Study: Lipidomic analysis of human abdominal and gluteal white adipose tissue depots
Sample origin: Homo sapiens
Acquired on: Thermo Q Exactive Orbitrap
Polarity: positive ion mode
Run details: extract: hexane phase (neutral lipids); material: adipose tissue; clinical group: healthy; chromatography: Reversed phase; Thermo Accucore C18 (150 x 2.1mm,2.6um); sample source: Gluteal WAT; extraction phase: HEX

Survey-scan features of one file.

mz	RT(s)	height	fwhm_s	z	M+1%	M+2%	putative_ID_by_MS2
898.6945	1182	7.0e6	21	-	-	-
898.7131	1182	6.4e6	21	-	-	-
910.7887	1184	7.1e6	29	1	68	-	TG 55:6, C58H100O6 [M+NH4]+
523.4740	1184	5.8e6	16	1	32	-
599.5051	1184	2.5e6	24	-	-	-
877.7856	1184	1.7e6	31	-	-	-
768.7094	1187	1.8e8	16	1	53	15
948.8029	1187	2.5e7	16	1	63	-
773.6683	1187	4.4e6	13	1	46	-
872.9108	1187	2.5e6	37	-	-	-
974.8233	1187	1.9e6	21	1	56	-
872.8426	1190	8.3e6	21	1	59	-
872.6576	1190	4.2e6	39	-	-	-
877.7267	1192	3.3e7	26	1	63	-
893.7025	1192	4.9e6	24	1	43	-
806.7224	1192	3.3e6	21	1	67	-	TG 47:2, C50H92O6 [M+NH4]+
855.7404	1192	2.7e6	37	1	72	-
945.7096	1192	1.9e6	21	-	-	-
922.7870	1197	1.3e8	13	1	66	-
927.7419	1197	4.2e6	13	1	52	-
834.7567	1200	5.9e8	16	1	59	18	TG 49:2, C52H96O6 [M+NH4]+
886.7869	1200	2.7e8	21	1	62	20	TG 53:4, C56H100O6 [M+NH4]+
782.7251	1200	3.4e7	16	1	53	16	TG 45:0, C48H92O6 [M+NH4]+
839.7113	1200	1.7e7	21	1	56	16
891.7414	1200	7.4e6	21	1	65	20
919.7183	1200	1.6e6	39	1	56	-
780.7077	1203	2.9e6	13	1	49	-	TG 45:1, C48H90O6 [M+NH4]+
855.6875	1203	1.9e6	16	1	47	-	C52H96KO6+
535.4736	1203	1.9e6	21	1	38	-
896.7713	1205	2.7e7	13	1	67	-	TG 54:6, C57H98O6 [M+NH4]+
563.5043	1205	1.9e6	18	1	45	-
860.7720	1208	7.3e8	16	1	61	19	TG 51:3, C54H98O6 [M+NH4]+
808.7408	1208	3.3e8	13	1	56	15
950.8179	1208	1.3e8	18	1	65	24	TG 58:7, C61H104O6 [M+NH4]+
865.7265	1208	2.3e7	16	1	60	21
936.8031	1208	5.3e6	16	1	62	-	TG 57:7, C60H102O6 [M+NH4]+
955.7737	1208	4.3e6	16	1	55	-	C61H104O6 [M+Na]+
881.6988	1208	3.0e6	13	1	64	29
861.7058	1208	2.3e6	10	-	-	-
912.8027	1210	3.0e7	18	1	64	25	TG 55:5, C58H102O6 [M+NH4]+
813.6958	1210	1.1e7	13	1	63	17
976.8326	1210	5.0e6	16	1	63	-	TG 60:8, C63H106O6 [M+NH4]+
391.2852	1210	1.8e6	34	-	-	-
924.8027	1213	6.7e8	13	1	65	23	TG 56:6, C59H102O6 [M+NH4]+
929.7573	1213	2.3e7	13	1	62	18	C59H102NaO6+
945.7338	1213	3.4e6	10	1	62	72
938.8147	1216	3.2e6	29	1	68	29
879.7417	1218	4.6e7	13	1	60	19
874.7885	1221	3.2e9	13	1	60	19
575.5048	1221	1.8e7	16	1	35	-	C37H67O4+
895.7172	1221	4.8e6	13	1	57	19
603.5364	1223	7.0e6	18	1	43	12	C39H72O5 [M+H-H2O]+
874.6487	1223	3.3e6	34	-	-	-
900.8025	1229	1.7e9	16	1	64	21
905.7565	1229	1.3e7	16	1	64	24
883.7696	1229	2.2e6	11	-	-	-
848.7725	1231	2.0e9	16	1	59	18	TG 50:2, C53H98O6 [M+NH4]+
853.7275	1231	1.6e7	16	1	55	16	C53H98O6 [M+Na]+
549.4892	1231	9.8e6	31	1	47	-	C35H65O4+
831.7440	1231	2.7e6	11	-	-	-	C53H99O6+
869.7029	1231	2.5e6	16	-	-	-
901.6850	1231	2.4e6	11	-	-	-
848.7050	1234	1.2e7	13	1	62	-
848.6406	1234	1.8e6	29	-	-	-
857.7630	1239	3.4e6	13	1	52	32
879.8030	1239	2.4e6	21	-	-	-
875.6248	1239	1.8e6	21	-	-	-
874.8587	1242	1.3e7	18	-	-	-
577.5206	1242	7.0e6	31	1	42	11
601.5206	1242	5.8e6	31	1	50	-	C39H69O4+
822.6923	1242	3.4e6	18	1	66	-
875.9046	1242	3.2e6	23	-	-	-
822.7568	1244	8.4e8	18	1	56	17	TG 48:1, C51H96O6 [M+NH4]+
875.6757	1244	3.0e6	21	-	-	-
879.7419	1247	2.1e7	34	-	-	-	C55H100O6 [M+Na]+
827.7114	1247	8.8e6	31	1	56	20	C51H96O6 [M+Na]+
881.7485	1247	4.9e6	29	-	-	-
853.7278	1252	1.5e7	23	1	64	24	C53H98O6 [M+Na]+
551.5050	1252	5.0e6	18	1	32	-
952.8339	1255	6.3e7	26	1	68	25	TG 58:6, C61H106O6 [M+NH4]+
523.4735	1255	7.6e6	23	1	42	-	C33H64O5 [M+H-H2O]+
856.7764	1255	2.6e6	26	-	-	-
796.6640	1255	2.2e6	10	-	-	-
888.8029	1257	4.0e8	29	1	62	20	TG 53:3, C56H102O6 [M+NH4]+
796.7412	1257	3.6e8	16	1	55	16	TG 46:0, C49H94O6 [M+NH4]+
886.7868	1257	9.1e6	21	1	63	-	TG 53:4, C56H100O6 [M+NH4]+
801.6962	1257	8.1e6	16	1	50	14	C49H94NaO6+
912.8016	1257	4.9e6	26	-	-	-	TG 55:5, C58H102O6 [M+NH4]+
834.7557	1260	1.0e7	18	1	65	-	TG 49:2, C52H96O6 [M+NH4]+
950.8186	1260	9.8e6	16	1	63	-
914.8180	1262	6.8e7	23	1	65	22	TG 55:4, C58H104O6 [M+NH4]+
806.7617	1262	5.1e6	23	1	51	-	C51H96O5 [M+NH4]+
863.8604	1262	2.4e6	13	-	-	-
862.7881	1265	1.2e9	16	1	59	19	TG 51:2, C54H100O6 [M+NH4]+
926.8186	1265	2.8e8	16	1	68	-	TG 56:5, C59H104O6 [M+NH4]+
867.7426	1265	3.1e7	16	1	58	17
931.7738	1265	7.4e6	16	1	59	22	C59H104O6 [M+Na]+
563.5048	1265	5.6e6	21	1	35	10
883.7166	1265	3.5e6	13	1	57	20
589.5202	1265	2.0e6	21	1	47	-
845.7614	1265	1.7e6	10	-	-	-
361.2227	1265	1.7e6	34	-	-	-	Tributyl citrate, C18H32O7 [M+H]+
810.7567	1268	7.7e7	16	1	53	17
860.7720	1268	1.7e7	16	1	67	-	TG 51:3, C54H98O6 [M+NH4]+
832.7779	1268	4.8e6	18	1	66	-	C53H98O5 [M+NH4]+
978.8491	1268	4.3e6	23	1	84	28	TG 60:7, C63H108O6 [M+NH4]+
935.7295	1268	2.4e6	13	1	54	-
882.7926	1268	2.1e6	21	1	75	-
808.7397	1270	5.5e6	13	1	65	-
780.7458	1270	4.0e6	18	1	56	13	C49H94O5 [M+NH4]+
815.7126	1270	2.1e6	16	1	68	-
934.8218	1270	1.9e6	13	1	81	-
919.7730	1270	1.6e6	18	-	-	-
836.7725	1273	6.0e8	13	1	58	17	TG 49:1, C52H98O6 [M+NH4]+
841.7275	1273	2.0e7	10	1	57	17	C52H98O6 [M+Na]+
893.7578	1273	1.2e7	26	1	58	21	C56H102NaO6+
940.8340	1273	1.1e7	13	1	67	25	TG 57:5, C60H106O6 [M+NH4]+
924.8020	1273	8.3e6	13	1	65	-	TG 56:6, C59H102O6 [M+NH4]+
908.8083	1273	4.1e6	8	1	75	-	C59H106NO5+
858.7936	1273	2.7e6	18	1	66	-
537.4893	1273	2.5e6	16	1	49	-	C34H65O4+
820.7407	1273	2.4e6	29	-	-	-	TG 48:2, C51H94O6 [M+NH4]+
857.7023	1273	2.0e6	10	-	-	-
391.2851	1273	1.8e6	26	-	-	-
888.8754	1273	1.7e6	23	-	-	-
923.7510	1278	4.1e6	16	1	61	26	C57H104KO6+
907.7730	1281	4.4e7	16	1	61	18	C57H104NaO6+
902.8196	1283	3.4e9	16	1	63	21	TG 54:3, C57H104O6 [M+NH4]+
603.5362	1283	2.0e7	29	1	39	9	C39H71O4+
885.7972	1283	3.0e6	16	1	72	71	C57H104O6 [M+H]+
928.8330	1286	1.1e8	16	1	63	25	TG 56:4, C59H106O6 [M+NH4]+
902.9127	1286	2.5e7	16	1	52	18
902.8943	1286	1.8e7	13	-	-	-
902.9390	1286	8.8e6	16	1	54	-
902.9660	1286	3.4e6	13	-	-	-
876.8753	1294	1.2e7	21	1	51	-
859.7756	1294	3.5e6	16	-	-	-	C55H102O6 [M+H]+
876.8931	1296	1.7e7	21	1	63	-
876.9438	1296	4.0e6	18	-	-	-
876.6641	1296	2.8e6	18	1	79	-
877.6424	1296	2.3e6	13	-	-	-
876.6405	1296	1.9e6	11	-	-	-
876.8042	1299	3.0e9	18	1	61	20	TG 52:2, C55H102O6 [M+NH4]+
897.7303	1299	2.8e6	16	-	-	-
902.9378	1304	1.6e6	13	-	-	-
577.5205	1307	2.2e7	32	1	42	10	C37H69O4+
858.7924	1307	4.1e6	29	-	-	-
850.7884	1310	1.6e9	18	1	58	18
549.4889	1310	1.7e6	21	1	42	-	C35H66O5 [M+H-H2O]+
855.7430	1312	2.5e7	26	1	52	17
850.7217	1312	6.8e6	18	1	61	24
871.7170	1312	2.5e6	29	1	39	-
888.8017	1315	1.6e7	21	1	59	-	TG 53:3, C56H102O6 [M+NH4]+
806.7614	1315	2.3e6	18	1	50	-	C51H96O5 [M+NH4]+
859.7977	1315	1.9e6	26	-	-	-
916.8339	1317	1.0e8	31	1	61	-	TG 55:3, C58H106O6 [M+NH4]+
881.7579	1317	2.5e7	42	1	69	22	C55H102O6 [M+Na]+
884.8070	1317	5.8e6	16	1	77	-
575.5047	1317	2.0e6	18	1	42	-
832.7772	1320	4.6e6	16	1	51	-	C53H102NO5+
824.7726	1323	6.4e8	13	1	57	17
551.5048	1323	1.2e7	26	1	37	8	C35H67O4+
523.4736	1323	2.1e6	16	1	52	-	C33H63O4+
862.7873	1325	7.4e7	13	1	59	-
834.7932	1325	1.8e7	26	1	59	16	C53H100O5 [M+NH4]+
829.7274	1325	1.8e7	16	1	61	18
942.8491	1325	5.3e6	29	1	65	-	TG 57:4, C60H108O6 [M+NH4]+
914.8174	1325	5.3e6	18	1	58	-	TG 55:4, C58H104O6 [M+NH4]+
845.7021	1325	1.7e6	18	1	56	-
890.8185	1328	6.2e8	18	1	61	20	TG 53:2, C56H104O6 [M+NH4]+
954.8496	1328	3.3e7	16	1	66	-	TG 58:5, C61H108O6 [M+NH4]+
910.8235	1328	4.2e6	16	1	67	-
867.7463	1328	2.0e6	16	1	70	-
895.7735	1330	2.2e7	16	1	63	22	C56H104O6 [M+Na]+
918.8411	1330	2.1e7	31	1	29	7
860.8089	1330	1.4e7	18	1	63	-
591.5365	1330	2.8e6	26	1	39	-	C38H71O4+
890.8916	1330	2.7e6	18	1	60	-
911.7493	1330	2.0e6	16	1	71	-
963.7603	1330	1.8e6	13	1	71	-
838.7881	1333	9.6e7	13	1	58	18	TG 49:0, C52H100O6 [M+NH4]+
808.7777	1333	1.8e7	13	1	59	17	C51H98O5 [M+NH4]+
874.7873	1333	9.1e6	39	1	64	-
848.7721	1333	5.6e6	45	1	65	-	TG 50:2, C53H98O6 [M+NH4]+
921.7894	1333	3.7e6	24	1	64	20
822.7557	1333	2.6e6	50	1	58	-	TG 48:1, C51H96O6 [M+NH4]+
846.7932	1333	1.9e6	16	1	73	-	C54H104NO5+
820.7404	1333	1.7e6	45	-	-	-	TG 48:2, C51H94O6 [M+NH4]+
843.7438	1336	4.5e6	13	1	68	18
980.8642	1336	2.3e6	45	1	72	-	TG 60:6, C63H110O6 [M+NH4]+
846.7568	1336	1.8e6	45	-	-	-
565.5208	1336	1.6e6	31	-	-	-	C36H69O4+
864.8037	1338	3.6e8	16	1	60	19	TG 51:1, C54H102O6 [M+NH4]+
836.7713	1338	1.6e7	16	1	65	-	TG 49:1, C52H98O6 [M+NH4]+
869.7588	1338	1.6e7	18	1	64	18	C54H102O6 [M+Na]+
930.7740	1341	6.2e6	16	1	60	-
930.8506	1344	1.1e9	16	1	64	23
956.8646	1344	5.0e7	13	1	65	32	TG 58:4, C61H110O6 [M+NH4]+
935.8040	1344	4.3e7	16	1	58	22
951.7780	1344	4.7e6	16	1	64	27
1003.7943	1344	3.5e6	16	1	78	27
631.5680	1344	2.8e6	21	1	46	-
782.7610	1346	3.9e6	13	1	59	-	C49H96O5 [M+NH4]+
982.8785	1346	3.7e6	18	1	67	-	TG 60:5, C63H112O6 [M+NH4]+
961.8240	1346	1.9e6	13	1	77	-	C61H110NaO6+
886.8259	1349	6.5e6	16	1	54	-
912.8385	1349	6.0e6	13	1	59	-
925.7622	1354	4.8e6	24	1	56	27	C57H106KO6+
977.7787	1354	4.1e6	24	1	64	25
909.7886	1357	5.4e7	24	1	63	22	C57H106O6 [M+Na]+
904.7427	1357	1.6e7	18	1	62	20
904.7623	1357	1.5e7	16	1	65	-
904.7158	1357	5.1e6	18	1	85	-
904.6895	1357	3.1e6	13	1	75	-
904.8357	1359	2.2e9	18	1	62	21	TG 54:2, C57H106O6 [M+NH4]+
605.5520	1359	1.1e7	29	1	42	9	C39H73O4+
603.5363	1359	6.8e6	18	1	41	-	C39H71O4+
887.8062	1359	2.7e6	11	-	-	-	C57H106O6 [M+H]+
909.8477	1359	2.1e6	16	-	-	-
904.9291	1362	1.6e7	16	1	60	19
904.9094	1362	1.1e7	16	1	65	-
904.9821	1362	2.7e6	21	-	-	-
860.8097	1365	1.5e7	13	1	69	-
889.8432	1367	5.5e6	37	-	-	-
938.8541	1367	2.2e6	16	1	60	-
878.8202	1373	1.7e9	16	1	61	19	TG 52:1, C55H104O6 [M+NH4]+
577.5207	1373	8.2e6	19	1	40	-	C37H69O4+
883.7740	1375	4.8e7	21	1	63	21	C55H104O6 [M+Na]+
951.7595	1375	4.6e6	19	1	55	22
899.7467	1375	3.8e6	24	1	62	25	C55H104KO6+
834.7926	1378	1.0e7	16	1	62	-	C53H100O5 [M+NH4]+
916.8329	1381	1.1e7	16	1	59	-	TG 55:3, C58H106O6 [M+NH4]+
944.8651	1381	9.5e6	37	1	67	-	TG 57:3, C60H110O6 [M+NH4]+
912.8383	1381	3.0e6	16	1	59	-
862.8248	1386	3.9e7	16	1	60	18
867.7807	1386	3.1e6	26	1	59	23
563.5414	1386	2.6e6	26	1	50	-
982.8800	1386	2.5e6	18	1	53	-	TG 60:5, C63H112O6 [M+NH4]+
852.8043	1388	5.0e8	16	1	59	18
918.8500	1388	1.3e8	18	1	63	22	TG 55:2, C58H108O6 [M+NH4]+
857.7591	1388	2.9e7	18	1	55	18
890.8180	1388	2.5e7	18	1	58	-	TG 53:2, C56H104O6 [M+NH4]+
579.5366	1388	5.8e6	32	1	46	9	C37H71O4+
551.5051	1388	4.1e6	16	1	38	-	C35H67O4+
873.7325	1388	2.5e6	16	1	56	21
888.8396	1391	8.3e6	40	-	-	-	C57H110NO5+
923.8054	1391	8.1e6	18	1	62	24
808.7779	1391	2.1e6	13	1	61	-
361.2228	1394	1.7e6	191	-	-	-	Tributyl citrate, C18H32O7 [M+H]+
958.8818	1396	1.3e8	13	1	67	24	TG 58:3, C61H112O6 [M+NH4]+
866.8192	1396	5.4e7	13	1	61	18
836.8094	1396	4.3e7	13	1	60	18	C53H102O5 [M+NH4]+
871.7747	1396	4.5e6	16	1	87	37
819.7824	1396	1.7e6	13	1	56	21
984.8972	1399	2.2e7	13	1	67	30	TG 60:4, C63H114O6 [M+NH4]+
963.8367	1399	1.1e7	16	1	66	24	C61H112NaO6+
841.7645	1399	5.4e6	16	1	61	19
892.8350	1402	1.6e8	16	1	62	21	TG 53:1, C56H106O6 [M+NH4]+
897.7901	1402	1.6e7	13	1	65	22	C56H106O6 [M+Na]+
864.8024	1402	1.4e7	16	1	61	-	TG 51:1, C54H102O6 [M+NH4]+
989.8527	1402	2.3e6	16	1	60	24	C63H114O6 [M+Na]+
913.7644	1402	1.9e6	13	1	67	28	C56H106KO6+
901.8074	1402	1.7e6	150	-	-	-
914.8559	1407	2.1e6	21	1	65	-
850.8253	1407	2.0e6	16	1	65	-
940.8706	1410	2.7e6	13	1	66	-
810.7929	1412	8.5e6	13	1	59	17
937.8208	1415	4.3e7	21	1	63	22
953.7949	1415	5.0e6	21	1	67	28
932.7696	1415	2.9e6	19	1	78	27
932.9657	1415	2.5e6	19	1	68	26
932.8670	1417	4.5e8	19	1	66	23	TG 56:2, C59H110O6 [M+NH4]+
1005.8098	1417	2.4e6	19	1	66	26
888.8410	1423	8.0e6	16	1	62	-
972.8963	1423	7.2e6	16	1	72	-	TG 59:3, C62H114O6 [M+NH4]+
916.8718	1423	4.7e6	13	1	66	-
942.8857	1423	2.6e6	16	1	65	-
906.8515	1431	7.0e8	16	1	63	21	TG 54:1, C57H108O6 [M+NH4]+
911.8051	1431	5.0e7	21	1	63	21
927.7788	1431	4.8e6	24	1	67	27	C57H108KO6+
979.7925	1431	3.7e6	16	1	71	23
605.5520	1433	4.3e6	16	1	44	-
607.5679	1433	1.6e6	16	1	45	-
862.8250	1436	5.3e6	13	1	54	-
946.8811	1444	2.0e7	19	1	67	25	TG 57:2, C60H112O6 [M+NH4]+
890.8560	1444	2.0e7	13	1	64	20	C57H112NO5+
895.8111	1444	4.6e6	13	1	61	22
951.8365	1444	3.3e6	16	1	63	21
918.8478	1447	4.0e6	19	1	60	-	TG 55:2, C58H108O6 [M+NH4]+
880.8358	1449	1.8e8	16	1	61	20	TG 52:0, C55H106O6 [M+NH4]+
986.9132	1449	3.5e7	13	1	69	25	TG 60:3, C63H116O6 [M+NH4]+
885.7903	1449	2.8e7	16	1	61	19	C55H106NaO6+
991.8683	1449	5.5e6	16	1	68	26	C63H116NaO6+
901.7636	1449	3.3e6	16	1	53	21
579.5366	1449	1.6e6	16	1	38	-
1012.9286	1452	3.2e6	19	1	75	37	TG 62:4, C65H118O6 [M+NH4]+
894.8502	1455	1.1e7	16	1	61	19	TG 53:0, C56H108O6 [M+NH4]+
864.8412	1457	1.7e7	16	1	60	17
869.7963	1457	6.4e6	13	1	60	17
900.8049	1457	3.3e6	64	-	-	-
942.8872	1457	2.3e6	19	1	69	-	C61H116NO5+
899.8053	1457	2.3e6	19	-	-	-
920.8663	1460	2.7e7	16	1	65	22	TG 55:1, C58H110O6 [M+NH4]+
925.8216	1460	6.7e6	16	1	63	22	C58H110NaO6+
892.8342	1462	4.3e6	13	1	60	-	TG 53:1, C56H106O6 [M+NH4]+
960.8981	1471	6.8e7	19	1	67	24	TG 58:2, C61H114O6 [M+NH4]+
965.8530	1471	1.8e7	19	1	68	24	C61H114O6 [M+Na]+
981.8265	1471	2.6e6	19	1	63	28
838.8246	1473	3.6e6	13	1	59	17	C53H108NO5+
843.7800	1473	1.9e6	13	1	59	17
944.9031	1476	4.9e6	19	1	70	21
949.8576	1476	2.2e6	16	1	66	19
1000.9281	1476	2.0e6	19	1	71	30	TG 61:3, C64H118O6 [M+NH4]+
970.9177	1478	1.9e6	16	1	70	24
934.8821	1487	9.2e7	16	1	65	22
939.8366	1487	2.4e7	16	1	65	21
955.8100	1487	3.0e6	16	1	63	27
974.9127	1495	6.9e6	19	1	68	23	TG 59:2, C62H116O6 [M+NH4]+
918.8873	1498	4.3e6	27	1	66	20
1014.9447	1498	3.5e6	16	1	70	27	TG 62:3, C65H120O6 [M+NH4]+
923.8423	1498	2.5e6	24	1	60	20
979.8684	1498	2.4e6	16	1	67	24
908.8668	1506	2.6e7	14	1	63	21	TG 54:0, C57H110O6 [M+NH4]+
913.8220	1506	9.9e6	14	1	64	21	C57H110NaO6+
948.8980	1511	4.6e6	19	1	65	24	TG 57:1, C60H114O6 [M+NH4]+
892.8721	1511	2.6e6	16	1	64	19
953.8533	1511	1.8e6	19	1	68	23
897.8274	1511	1.7e6	16	1	60	21
988.9298	1522	2.1e7	16	1	71	25	TG 60:2, C63H118O6 [M+NH4]+
993.8849	1522	7.9e6	16	1	68	25	C63H118O6 [M+Na]+
972.9351	1525	2.2e6	14	1	70	22
962.9142	1536	1.5e7	16	1	66	24	TG 58:1, C61H116O6 [M+NH4]+
967.8695	1536	6.2e6	16	1	66	23	C61H116NaO6+
1002.9451	1547	1.8e6	16	1	70	27	TG 61:2, C64H120O6 [M+NH4]+
946.9190	1550	2.2e6	24	1	66	22
936.8980	1561	1.9e6	25	1	64	21
1016.9612	1572	3.4e6	17	1	72	26	TG 62:2, C65H122O6 [M+NH4]+
1021.9165	1572	1.6e6	17	1	70	28	C65H122NaO6+
990.9455	1585	3.7e6	16	1	70	27	TG 60:1, C63H120O6 [M+NH4]+
995.9008	1585	1.8e6	16	1	73	25	C63H120NaO6+
881.7592	1628	2.4e6	378	-	-	-	C55H102O6 [M+Na]+
391.2854	1631	9.6e6	517	1	27	-
279.1599	1631	1.7e6	519	-	-	-	C16H23O4+
327.0090	1631	1.7e6	517	-	-	-
327.0789	1633	1.6e6	522	1	21	-
413.2675	1862	8.2e6	468	-	-	-
414.2708	1942	2.2e6	468	-	-	-
301.1419	1953	2.2e6	471	1	18	-
420.8861	1953	1.8e6	288	1	6	-
335.1261	1953	1.7e6	471	1	22	-
304.3007	1955	1.8e6	585	1	23	-	C21H38N [M]+
326.3789	1955	1.6e6	593	1	19	-
430.9148	1958	2.4e7	11	1	7	2
362.9270	1958	1.6e7	11	1	6	2
498.9025	1958	1.6e7	11	1	9	3
566.8900	1958	1.4e7	11	1	9	3
634.8775	1958	1.1e7	11	1	11	4
702.8650	1958	9.0e6	11	1	12	4
770.8526	1958	7.7e6	11	1	11	-
838.8400	1958	6.2e6	11	1	15	-
906.8273	1958	4.4e6	11	1	14	-
974.8153	1958	3.3e6	11	1	17	-
294.9396	1958	3.0e6	11	-	-	-
1042.8030	1958	2.5e6	11	-	-	-
1110.7909	1958	1.8e6	11	-	-	-
804.8463	1958	1.6e6	11	-	-	-
